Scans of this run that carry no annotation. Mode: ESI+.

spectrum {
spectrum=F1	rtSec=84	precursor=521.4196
        mass       I(rel)
    104.1073          228
    105.1108           56
    125.0001           54
    184.0733          999
    185.0765          298
    338.2777           41
    503.3329          544
}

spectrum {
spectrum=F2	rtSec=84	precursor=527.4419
        mass       I(rel)
     59.0632          200
    113.0946           14
    219.1731           26
    424.2458           18
    467.2754           28
    468.2740          132
    491.3698           10
    510.3921           23
    525.7451           13
    527.4412          999
}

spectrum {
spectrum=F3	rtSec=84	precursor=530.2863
        mass       I(rel)
    100.1136           46
    203.1812           35
    269.2273           41
    281.2451           33
    317.2705           33
    389.2691          593
    477.4012           35
    495.3966           40
    513.4115           31
    530.2855          999
}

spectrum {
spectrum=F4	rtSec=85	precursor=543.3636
        mass       I(rel)
    104.1072          123
    146.9814           50
    338.2792           48
    483.2474          165
    484.2505          999
}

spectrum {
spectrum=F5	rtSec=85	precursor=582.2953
        mass       I(rel)
    104.1058           74
    469.3875           97
    502.3798          375
    522.2590           45
    523.2162          182
    529.4324           86
    547.4265          126
    564.4284           59
    565.4501           71
    582.2960          999
}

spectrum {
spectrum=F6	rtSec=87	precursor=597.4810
        mass       I(rel)
     59.0638          157
    177.1119           17
    535.3373           20
    537.3240           17
    553.3348           15
    561.4877           24
    579.4564           15
    580.1562           23
    580.2924           15
    597.4837          999
}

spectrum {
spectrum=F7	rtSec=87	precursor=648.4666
        mass       I(rel)
    257.1732           66
    271.1879           72
    343.2469          167
    357.2623          155
    441.2835           54
    527.3587          484
    613.4286          999
    631.4374          295
    648.4666          705
}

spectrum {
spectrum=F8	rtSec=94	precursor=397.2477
        mass       I(rel)
     59.0619          532
    119.0963           91
    133.0659           96
    135.0842          121
    185.1262          113
    271.1557          205
    285.1667           70
    361.3212           79
    380.3097           81
    397.2472          999
}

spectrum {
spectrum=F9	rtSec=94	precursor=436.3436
        mass       I(rel)
    149.0232          431
    155.0089           73
    167.0370          113
    265.2540          108
    376.1867          152
    383.3061           87
    391.2856          407
    401.3098           89
    419.2586           98
    436.3461          999
}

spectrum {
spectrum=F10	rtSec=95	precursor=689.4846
        mass       I(rel)
     89.0586          120
    133.0885          208
    177.1102          135
    504.3036          131
    616.1836          433
    627.3553          146
    629.4180          146
    653.4528          334
    672.3938          999
    672.5037          299
}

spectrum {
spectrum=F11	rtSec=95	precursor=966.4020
        mass       I(rel)
    518.3204          132
    519.3270           70
    520.3248           44
    594.1703           69
    638.1588          570
    656.1659           52
    966.3980          999
}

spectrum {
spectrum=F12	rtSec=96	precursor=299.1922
        mass       I(rel)
     59.0576          139
     96.9514          161
    130.9370          905
    186.9996          999
    243.0604          610
    257.9619           97
    267.0157           74
}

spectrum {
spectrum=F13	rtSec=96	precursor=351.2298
        mass       I(rel)
     59.0641           11
    127.0908           21
    156.0951           47
    201.1243           63
    215.0835           14
    292.1714           24
    316.1778           25
    333.2137           26
    351.2245          999
}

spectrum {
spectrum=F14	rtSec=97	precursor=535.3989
        mass       I(rel)
     59.0623          109
    104.1080           88
    255.1526           57
    464.3552           91
    475.2191          203
    475.2977           92
    476.2187          489
    500.3853           95
    518.3776           73
    535.3976          999
}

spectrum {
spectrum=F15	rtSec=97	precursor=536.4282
        mass       I(rel)
    104.1092          123
    369.2801          122
    403.3459          128
    405.2972          103
    435.1703           94
    465.3690          233
    477.2205          346
    483.3898          226
    501.3939          986
    519.4061          999
}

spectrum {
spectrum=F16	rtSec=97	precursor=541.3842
        mass       I(rel)
    437.2043           38
    438.2079           71
    487.4094           29
    488.4255           51
    496.3376          209
    505.4171           28
    506.4217           81
    523.4329          104
    524.4199           60
    541.3848          999
}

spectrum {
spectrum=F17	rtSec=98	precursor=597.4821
        mass       I(rel)
    104.1076           69
    184.0698          127
    478.3285          117
    496.2629           63
    496.3351          999
    497.3451          176
    498.3449          132
    498.3604           44
    535.2820          132
    535.3096           41
}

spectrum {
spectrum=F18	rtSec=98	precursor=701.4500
        mass       I(rel)
     59.0582          150
    133.0867           98
    311.1572          172
    460.2332          418
    518.3199          555
    519.3250          999
    641.1630          123
    641.1796          185
    684.3794          255
    684.4151          287
}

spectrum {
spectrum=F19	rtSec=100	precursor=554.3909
        mass       I(rel)
    184.0732          105
    478.3309           74
    496.3401          999
    554.3925          127
}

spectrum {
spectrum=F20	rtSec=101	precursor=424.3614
        mass       I(rel)
     89.0615          124
    133.0867          189
    177.1124           65
    195.1221           35
    239.1493          866
    407.2580           52
    407.3379          428
    424.3604          999
}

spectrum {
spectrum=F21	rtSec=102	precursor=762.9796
        mass       I(rel)
    104.1079           45
    431.1887           14
    478.3266           15
    496.3398           19
    515.3163           35
    515.8146           26
    518.3156           20
    518.3329           14
    616.1745          154
    762.9745          999
}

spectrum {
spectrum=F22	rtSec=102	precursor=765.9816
        mass       I(rel)
    459.2473          282
    518.3207          999
    519.3222           74
    765.9792          206
}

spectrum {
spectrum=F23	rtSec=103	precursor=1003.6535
        mass       I(rel)
    459.2528           31
    496.3400           95
    497.3244           24
    518.3210          152
    519.3279           82
    840.4299           30
    991.6578           41
    992.6896           35
    993.6794           43
   1003.6675          999
}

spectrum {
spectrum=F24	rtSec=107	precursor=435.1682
        mass       I(rel)
    117.0103           78
    147.0196           33
    159.0198           30
    165.0293          155
    183.0413          168
    229.0014          477
    379.0993           38
    379.1119          102
    417.1641           40
    435.1680          999
}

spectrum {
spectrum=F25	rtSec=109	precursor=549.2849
        mass       I(rel)
     59.0637           71
    184.0741           85
    185.0786           13
    303.1294           13
    324.2719           14
    437.1932          231
    513.4196           13
    514.3442           13
    531.4290           65
    549.2860          999
}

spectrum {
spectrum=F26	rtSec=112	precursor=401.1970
        mass       I(rel)
     85.0271           20
     86.0315            9
     88.1137           22
    319.1908          110
    341.1816          148
    342.2603           19
    359.1791           19
    384.2299           53
    384.2841           10
    401.1996          999
}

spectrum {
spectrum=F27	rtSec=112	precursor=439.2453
        mass       I(rel)
    135.0795           61
    207.0991           42
    319.1944          999
    320.1961           41
    379.2153          228
    439.2471          576
}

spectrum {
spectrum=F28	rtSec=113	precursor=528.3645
        mass       I(rel)
    104.1062           28
    219.0518           28
    339.2847           22
    353.1192           28
    425.2623           50
    469.2892          291
    487.2005          210
    511.3206           43
    511.3872           33
    528.3616          999
}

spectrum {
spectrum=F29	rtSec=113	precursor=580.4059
        mass       I(rel)
    184.0726          105
    457.2087           67
    504.3490           47
    522.3534          999
    580.4006          286
}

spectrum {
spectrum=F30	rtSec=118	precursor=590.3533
        mass       I(rel)
     59.0641          218
     88.1129          999
    435.1719          461
    459.3496          149
    473.2609          388
    531.2674          281
    532.3402          895
    555.4409          385
    573.4380          241
    573.4620          221
}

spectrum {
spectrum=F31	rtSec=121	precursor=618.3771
        mass       I(rel)
     88.0768            9
     88.1138          185
    119.0867           11
    531.2703           31
    533.3405           33
    559.1685           22
    618.3753          999
}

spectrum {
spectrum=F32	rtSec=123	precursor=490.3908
        mass       I(rel)
    100.1124          162
    147.0179          108
    175.0179           58
    321.0308          298
    322.0294          262
    377.0918          444
    378.0921          576
    433.1516          212
    434.1560          999
    447.2495           67
}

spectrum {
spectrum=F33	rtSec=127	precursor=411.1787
        mass       I(rel)
    105.0712           62
    133.0643          793
    310.1685          287
    351.2294          770
    411.1763          999
}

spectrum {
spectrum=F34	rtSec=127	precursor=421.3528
        mass       I(rel)
    133.0858          327
    239.1469          999
    321.1428          170
    325.0392          152
    326.0393          380
    361.1923          140
    361.2164          388
    368.3380          161
    380.2947          123
    403.3106          169
}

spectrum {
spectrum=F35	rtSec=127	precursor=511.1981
        mass       I(rel)
     86.0968           18
    104.1078           78
    105.1104           28
    124.9985           25
    184.0721          443
    185.0756          132
    328.2923           28
    455.1319          383
    493.3458          241
    511.1967          999
}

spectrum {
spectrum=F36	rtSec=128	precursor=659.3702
        mass       I(rel)
    129.1007          851
    129.1416          302
    345.2168          247
    403.2624          153
    553.2465          134
    553.2650          246
    600.3143          186
    618.1691          999
    618.1937          331
    642.1162          144
}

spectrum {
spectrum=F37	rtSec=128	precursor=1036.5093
        mass       I(rel)
    119.0862           46
    397.1982           64
    411.1852           52
    506.3575          485
    531.2713          999
    548.2979          424
   1036.5107          501
}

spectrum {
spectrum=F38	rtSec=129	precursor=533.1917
        mass       I(rel)
    161.0960          130
    175.1119           56
    231.1743          306
    382.1837          999
    533.1927          571
}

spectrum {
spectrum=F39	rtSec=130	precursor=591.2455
        mass       I(rel)
     59.0636          180
    339.2530           21
    573.3867            7
    574.4561           11
    591.2432          999
}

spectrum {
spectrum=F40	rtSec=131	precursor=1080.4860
        mass       I(rel)
    397.2049           65
    486.3034           41
    531.2715          999
    532.2721          110
    533.1843           52
    548.3011          399
    617.4657          108
    824.5528           53
   1080.4907          911
}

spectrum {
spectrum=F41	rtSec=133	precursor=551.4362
        mass       I(rel)
    161.0959           45
    231.1735          106
    232.1780          110
    295.1940          192
    382.1831          245
    383.1866          733
    534.1946          999
    534.2888           63
    551.4348          182
}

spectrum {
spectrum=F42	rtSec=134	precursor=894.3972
        mass       I(rel)
    521.1422           49
    594.1651          103
    638.1584          827
    656.1709           76
    894.3967          999
}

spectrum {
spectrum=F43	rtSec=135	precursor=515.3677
        mass       I(rel)
    247.1667          187
    265.1775          223
    273.1829          165
    291.1953           84
    411.1745           21
    450.3486           13
    455.1641           30
    462.4096           10
    480.3550           14
    515.3715          999
}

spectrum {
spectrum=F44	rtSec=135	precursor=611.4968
        mass       I(rel)
    279.2339          135
    295.1945          315
    404.3604          144
    522.4413          118
    524.3650          309
    558.4673          331
    575.4649          104
    576.4677          934
    594.4811          999
    611.5020          342
}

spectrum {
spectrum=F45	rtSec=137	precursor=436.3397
        mass       I(rel)
    149.0223          534
    167.0314          130
    245.2231           93
    263.2334          121
    281.2467          348
    299.2561          215
    391.2838          453
    391.2977          159
    419.3182          441
    436.3368          999
}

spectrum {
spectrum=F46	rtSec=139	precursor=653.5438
        mass       I(rel)
     59.0633          103
    184.0823           10
    333.2026           90
    337.2092            6
    413.2698           11
    548.4386           10
    593.2206            8
    633.4484           14
    636.5101            8
    653.5422          999
}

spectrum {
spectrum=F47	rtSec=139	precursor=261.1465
        mass       I(rel)
     98.9758          999
     99.9777          164
    140.0018          236
    141.0047          365
    158.9992          609
    159.0310          155
    159.9948          648
    160.0339          415
    201.0268          174
    226.1510           62
}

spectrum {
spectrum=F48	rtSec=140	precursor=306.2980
        mass       I(rel)
     71.0901           44
     73.0622           44
     88.1133           47
     89.0611          325
    107.0704          999
    113.0592           65
    219.1799           86
    271.1447           43
    289.2687          721
    306.2956          496
}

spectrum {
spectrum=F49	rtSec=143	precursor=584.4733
        mass       I(rel)
     89.0602           29
    133.0851           64
    177.1112           33
    219.1728          119
    220.1766           90
    283.1763           18
    371.2268          234
    549.4492           26
    567.4514          118
    584.4716          999
}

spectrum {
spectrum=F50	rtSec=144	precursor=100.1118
        mass       I(rel)
     53.0422           92
     55.0575          894
     83.0885          778
    100.1146          999
}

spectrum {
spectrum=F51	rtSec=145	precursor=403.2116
        mass       I(rel)
    321.2087          668
    343.2039           91
    361.2037           48
    362.2295           41
    403.2135          999
}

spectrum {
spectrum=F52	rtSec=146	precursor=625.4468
        mass       I(rel)
     59.0640           44
    184.0693           24
    343.2018           39
    524.3695          276
    525.3699           76
    526.3786           89
    563.3330           34
    565.3732           31
    590.4871           27
    625.4430          999
}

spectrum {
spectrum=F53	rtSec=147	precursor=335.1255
        mass       I(rel)
    149.0217          136
    161.0955           18
    205.0933           13
    217.0790           21
    335.1229          999
}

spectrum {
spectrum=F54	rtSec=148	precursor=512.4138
        mass       I(rel)
     89.0618           61
    133.0853           89
    177.1112           63
    184.0763           54
    327.2013          434
    441.3726           25
    459.3833           25
    477.3949           51
    495.3849           89
    512.4155          999
}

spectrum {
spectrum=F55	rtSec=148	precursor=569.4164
        mass       I(rel)
    466.2377          124
    482.3234           74
    511.3503           39
    524.3658          114
    525.3726           46
    534.4509           85
    551.4095           50
    551.4689          108
    552.4579           93
    569.4199          999
}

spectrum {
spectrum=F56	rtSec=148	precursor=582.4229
        mass       I(rel)
    184.0729          115
    506.3591           77
    524.3699          999
    582.4225          168
}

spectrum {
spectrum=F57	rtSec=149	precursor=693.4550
        mass       I(rel)
    546.3380          196
    546.3599          196
    547.3427          171
    547.3741          159
    633.1793          171
    633.3130           97
    633.4335          364
    633.4610          164
    676.3975          577
    693.4492          999
}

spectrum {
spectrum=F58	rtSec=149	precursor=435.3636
        mass       I(rel)
     59.0638           85
     89.0638          130
    133.0906          223
    239.1473          999
    352.1949          362
    375.2205           80
    417.3253          169
}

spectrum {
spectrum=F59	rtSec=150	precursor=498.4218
        mass       I(rel)
    133.0873          188
    199.0791          129
    283.1739          269
    284.1788          296
    285.1822          312
    372.9704          325
    399.2482          126
    481.3900          138
    481.4095          219
    498.4280          999
}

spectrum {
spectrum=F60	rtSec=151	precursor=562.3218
        mass       I(rel)
    104.1085           38
    119.0851           32
    133.0990           16
    263.1230           17
    397.2011            9
    503.2534          173
    531.2780           17
    545.2581           10
    545.2892          117
    562.3248          999
}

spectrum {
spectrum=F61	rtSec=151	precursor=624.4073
        mass       I(rel)
    461.2613           89
    504.3089          152
    506.2574           85
    525.3726          201
    562.3193          999
    564.3396          143
    589.4554          164
    607.4631          148
    607.4897           83
    624.4094          474
}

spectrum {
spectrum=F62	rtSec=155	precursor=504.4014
        mass       I(rel)
     85.0286           30
    341.3025           78
    443.2563          111
    459.3218           84
    459.3383           27
    461.2640          470
    469.3392           32
    504.4034          999
}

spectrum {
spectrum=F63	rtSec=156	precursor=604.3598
        mass       I(rel)
     74.0988          147
    119.0865           37
    397.1926           43
    487.2790           82
    531.2699          199
    542.2397           14
    542.2562           43
    546.3509          152
    551.4382           15
    604.3627          999
}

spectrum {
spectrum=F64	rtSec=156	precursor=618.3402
        mass       I(rel)
     88.1132          999
    119.0854          120
    263.1259           41
    339.2479          211
    340.2529          205
    397.2149           62
    411.1790           57
    531.2753          426
    559.1628          125
    616.5159           47
}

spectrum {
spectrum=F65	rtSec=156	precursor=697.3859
        mass       I(rel)
    525.1768           67
    581.2408          307
    637.3038          999
}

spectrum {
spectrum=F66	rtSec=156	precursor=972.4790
        mass       I(rel)
    581.2433          142
    637.3049          999
    638.3093          126
    654.3314          299
    972.4803          200
}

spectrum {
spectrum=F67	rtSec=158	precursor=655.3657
        mass       I(rel)
    526.1844           93
    581.2433           83
    582.2461          341
    638.3073          999
}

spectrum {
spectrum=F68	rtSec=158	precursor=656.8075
        mass       I(rel)
    527.1872          102
    581.2421          301
    582.2493           97
    583.2516          339
    584.2492          130
    637.3058          679
    638.3068          117
    639.3105          999
    640.3139          415
    656.8080          185
}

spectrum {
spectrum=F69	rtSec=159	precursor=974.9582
        mass       I(rel)
    616.1777          110
    637.3039          999
    638.3193          168
    639.3110          112
    654.3225          113
    659.2563           57
    659.2874          242
    974.9606          331
}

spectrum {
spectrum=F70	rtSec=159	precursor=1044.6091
        mass       I(rel)
    408.3651           40
    581.2457          106
    637.3029          999
    654.3336          410
   1044.6050          258
}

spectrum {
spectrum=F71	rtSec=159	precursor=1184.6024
        mass       I(rel)
    531.2738          999
    548.2968           79
    637.3038          178
    654.3301           47
   1184.5973          438
}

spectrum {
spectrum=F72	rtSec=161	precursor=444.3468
        mass       I(rel)
    283.1645          108
    307.2607           58
    315.1784          117
    339.2299          233
    391.3589          999
    399.2528           72
    403.2055          104
    409.3688          380
    427.2975          187
    427.3781          228
}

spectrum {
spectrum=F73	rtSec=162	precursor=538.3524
        mass       I(rel)
    119.0859           92
    184.0732          191
    349.3100           62
    391.3535           97
    467.3889           72
    485.3968          110
    503.4068          312
    520.3714           52
    521.3238          163
    521.4171          999
}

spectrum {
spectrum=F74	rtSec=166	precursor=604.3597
        mass       I(rel)
     74.0985          182
    119.0861           41
    323.2796           24
    324.2836           28
    531.2712          137
    544.3611           23
    546.3533           50
    568.4036           24
    587.4622           25
    604.3635          999
}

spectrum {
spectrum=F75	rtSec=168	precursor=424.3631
        mass       I(rel)
     89.0604           75
    133.0834          202
    151.0977           47
    177.1123           70
    239.1471          631
    337.2223           62
    389.2980           31
    407.2735           68
    407.3337          363
    424.3604          999
}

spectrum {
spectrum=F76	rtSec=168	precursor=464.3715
        mass       I(rel)
     74.0980          502
     88.1109           27
    171.1376           43
    343.0124           31
    401.3125           34
    411.3326           43
    429.3321          158
    446.3048           45
    447.3514           99
    464.3726          999
}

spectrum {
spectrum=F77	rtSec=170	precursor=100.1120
        mass       I(rel)
     53.0407           42
     55.0583          999
     59.0671           42
     83.0876          892
    100.1146          812
}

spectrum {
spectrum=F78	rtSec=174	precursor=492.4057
        mass       I(rel)
    100.1137           62
    102.1285          999
    163.0111           64
    251.0444          207
    307.1101          214
    363.1733          715
    409.2114           60
    419.2394          387
    475.2962          838
    492.4051          695
}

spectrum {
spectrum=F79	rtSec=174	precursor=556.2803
        mass       I(rel)
    159.0799          161
    175.0166           51
    357.0646          116
    371.1012           56
    371.2251           87
    372.1028           42
    373.1013          140
    483.1953           91
    539.2535          999
}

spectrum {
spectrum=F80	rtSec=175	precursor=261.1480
        mass       I(rel)
     98.9768          999
    114.9240          143
    158.9955          440
    159.0326          126
    160.0012          525
    201.0601          377
    220.0204          296
    220.0620          222
    244.0898          208
    244.1394          156
}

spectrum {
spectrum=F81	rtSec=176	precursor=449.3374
        mass       I(rel)
     59.0634          367
     59.0835           22
    431.3631           15
    431.4159           15
    449.3389          999
}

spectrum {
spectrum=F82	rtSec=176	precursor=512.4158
        mass       I(rel)
     89.0612           36
    133.0850           91
    177.1115           32
    221.1369           16
    327.2000          304
    451.2457           26
    451.2613           20
    495.3854           38
    495.4018           28
    512.4109          999
}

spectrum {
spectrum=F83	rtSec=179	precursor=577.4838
        mass       I(rel)
    119.0858          184
    120.0928           85
    133.0620           99
    277.2161           88
    391.3554          182
    412.1856          107
    532.2781          786
    541.4487           94
    559.4693          518
    577.4781          999
}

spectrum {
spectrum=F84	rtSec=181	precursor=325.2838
        mass       I(rel)
     88.1133          211
    163.1456           83
    180.1740          270
    181.0586           49
    181.0659           54
    208.1706          451
    223.1088           73
    265.0603           53
    308.2566          277
    325.2834          999
}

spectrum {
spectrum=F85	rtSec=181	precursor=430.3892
        mass       I(rel)
    311.2924          950
    430.3879          999
}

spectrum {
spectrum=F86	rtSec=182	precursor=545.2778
        mass       I(rel)
    165.0331           83
    183.0408          151
    229.0032          319
    379.1013           68
    397.2032           71
    435.1677          999
    510.3288           87
    527.4067           78
    545.2811          263
}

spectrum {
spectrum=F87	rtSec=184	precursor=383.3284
        mass       I(rel)
    323.2258          559
    341.2494           38
    383.3297          999
}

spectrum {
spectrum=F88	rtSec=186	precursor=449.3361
        mass       I(rel)
     59.0627          445
    307.2473          127
    315.2283           44
    367.2810          670
    389.2553          308
    405.2668           38
    408.2082           46
    408.3358           39
    431.3514           43
    449.3390          999
}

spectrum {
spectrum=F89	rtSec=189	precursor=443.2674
        mass       I(rel)
    309.2081          350
    323.2248          999
    383.2466          272
    443.2685          405
}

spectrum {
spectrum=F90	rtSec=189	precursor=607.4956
        mass       I(rel)
    323.2247          999
    547.2457           57
    607.4922          851
}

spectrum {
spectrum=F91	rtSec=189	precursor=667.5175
        mass       I(rel)
    309.2091          195
    323.2255          267
    383.2494           40
    607.4948          236
    667.5170          999
}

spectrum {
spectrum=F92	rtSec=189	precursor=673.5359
        mass       I(rel)
    329.2427          999
    367.2815          180
    613.5016           57
    673.5358          660
}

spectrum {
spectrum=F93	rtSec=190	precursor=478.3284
        mass       I(rel)
     88.0745           49
     88.1140          854
    133.0646          142
    177.1264          185
    241.1225          531
    297.1852          999
    461.1477           80
    461.2973           75
    478.3342          351
}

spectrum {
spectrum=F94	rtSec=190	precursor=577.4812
        mass       I(rel)
    293.2398           76
    391.3639           63
    405.3777          171
    419.3923           65
    435.3391          132
    463.3787           71
    477.3828          112
    541.4542          103
    559.4683          778
    577.4802          999
}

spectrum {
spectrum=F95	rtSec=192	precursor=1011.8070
        mass       I(rel)
    667.5149          932
    727.5280           43
    727.5458          104
    951.7926           49
   1011.8039          999
}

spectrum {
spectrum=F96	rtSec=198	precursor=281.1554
        mass       I(rel)
     84.0820           32
     85.0415           25
    127.0850           32
    178.0712           19
    180.0775           33
    239.1467           29
    251.1053          215
    265.1215          110
    266.1294           80
    281.1539          999
}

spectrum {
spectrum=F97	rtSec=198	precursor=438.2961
        mass       I(rel)
    113.0010          162
    169.0253          705
    239.1495          201
    285.1736           47
    397.2927          185
    403.3593          125
    421.2717          999
    421.3540          197
    438.2990          329
}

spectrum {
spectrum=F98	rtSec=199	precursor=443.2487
        mass       I(rel)
    278.9210           10
    309.2056           32
    320.8787            8
    323.2265          106
    339.0033            8
    361.2273            6
    383.2406           11
    383.2599            9
    383.2922            9
    443.2539          999
}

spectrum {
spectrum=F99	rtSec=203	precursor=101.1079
        mass       I(rel)
     55.0586           76
     56.0590          157
     59.0643          484
     60.0479          126
     84.0902          162
    101.1109          999
}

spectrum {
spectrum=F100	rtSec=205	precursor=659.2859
        mass       I(rel)
    133.0856           19
    553.2473           60
    574.4001           61
    599.4442           52
    617.1800           21
    618.1411           42
    623.4601           32
    659.2874          999
}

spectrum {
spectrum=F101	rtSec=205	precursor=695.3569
        mass       I(rel)
     59.0610           31
    425.3274           13
    575.4072           15
    580.5355          235
    591.3663           23
    633.2159           31
    677.4637           16
    678.5074           32
    695.3647          999
}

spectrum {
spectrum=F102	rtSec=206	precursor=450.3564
        mass       I(rel)
     59.0639          999
     60.0653           82
     60.0820          187
    149.0224          123
    409.3494          116
    415.3521          503
    433.1471          219
    433.3315          221
    433.3528          158
    433.3691          280
}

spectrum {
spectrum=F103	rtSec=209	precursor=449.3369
        mass       I(rel)
     59.0633          736
    279.2281           55
    449.3383          999
}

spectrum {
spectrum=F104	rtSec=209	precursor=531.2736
        mass       I(rel)
    119.0856          420
    133.0640           69
    243.1066           66
    263.1356           25
    307.1071           30
    397.2047          140
    411.1702           26
    411.1901           74
    531.2765          999
}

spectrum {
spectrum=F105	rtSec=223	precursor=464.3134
        mass       I(rel)
     74.0986          999
    181.0254          119
    417.3155           85
    423.3193          235
    423.3318          166
    429.3669           74
    447.2853          751
    447.3417          154
    447.3899          209
    464.3172          274
}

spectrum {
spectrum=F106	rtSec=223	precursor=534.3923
        mass       I(rel)
     88.1128          243
    144.1162          116
    369.0220          202
    397.0450          380
    409.0722          133
    439.1243          717
    517.2015          120
    517.2281          150
    517.3217          120
    534.3973          999
}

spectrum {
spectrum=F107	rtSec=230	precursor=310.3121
        mass       I(rel)
     72.0817           14
    101.0598           20
    181.0464           14
    237.1122           40
    250.1793           14
    251.1272           11
    265.1772           17
    268.1244           14
    293.1737          223
    310.3104          999
}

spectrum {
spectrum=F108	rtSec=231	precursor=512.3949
        mass       I(rel)
     89.0609          105
    133.0855          238
    177.1115          116
    221.1376           51
    327.1997          999
    379.3581           73
    421.3665           96
    467.3703           48
    477.3533           47
    495.3864          315
}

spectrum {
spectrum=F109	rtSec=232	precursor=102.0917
        mass       I(rel)
     58.0684          123
     60.0481          999
     60.0843          212
     74.0991           73
    102.0933          871
}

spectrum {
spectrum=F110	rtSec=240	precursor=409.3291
        mass       I(rel)
     71.0890           42
    149.0230          999
    150.0263          521
    167.0313          135
    168.0382           72
    279.1599           51
    280.1619          121
    391.2908           46
    392.2883          720
    409.3282          809
}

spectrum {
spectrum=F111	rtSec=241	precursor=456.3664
        mass       I(rel)
    263.2405          222
    281.2448          306
    297.2469          193
    315.3003          237
    333.3125          406
    351.3242          523
    415.2739          999
    439.3372          925
    439.3781          480
    456.3727          722
}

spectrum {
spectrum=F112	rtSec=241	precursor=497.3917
        mass       I(rel)
     88.1145          154
    177.1146          436
    184.0753          444
    283.1737          827
    413.2603          999
}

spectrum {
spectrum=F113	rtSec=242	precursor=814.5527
        mass       I(rel)
    184.0712          109
    414.2744            6
    674.4321           30
    714.4499           16
    714.4863           13
    778.5344            7
    779.0955            9
    796.5444           47
    797.5661            9
    814.5559          999
}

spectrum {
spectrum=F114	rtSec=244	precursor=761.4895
        mass       I(rel)
    179.1055           41
    219.1737          766
    744.4562          100
    761.4824          999
}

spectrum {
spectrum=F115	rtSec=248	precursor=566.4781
        mass       I(rel)
     88.1131          191
    369.3509          999
    479.3742           42
    548.3718           58
}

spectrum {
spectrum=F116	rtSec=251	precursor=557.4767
        mass       I(rel)
     89.0572          140
    133.0835          166
    177.1104          148
    371.2296          800
    372.2313          999
    437.4226           86
    437.4367          189
    522.4323           85
    539.4647          315
    540.4086          248
}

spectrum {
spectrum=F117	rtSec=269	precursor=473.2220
        mass       I(rel)
    147.0203          117
    147.1168           42
    165.0302           45
    305.0338           46
    361.0963          108
    417.1577          999
    473.2205          445
}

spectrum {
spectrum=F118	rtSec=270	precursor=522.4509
        mass       I(rel)
     88.1129          783
    132.1365          999
    184.0699          199
    311.2907          101
    416.2721           58
    416.2937           97
    487.3776          228
    487.4034           84
    487.4268           63
    522.4523          844
}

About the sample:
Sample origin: Homo sapiens
Clinical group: control (non-SIDS death)
Material: postmortem serum
Method: positive mode
Title: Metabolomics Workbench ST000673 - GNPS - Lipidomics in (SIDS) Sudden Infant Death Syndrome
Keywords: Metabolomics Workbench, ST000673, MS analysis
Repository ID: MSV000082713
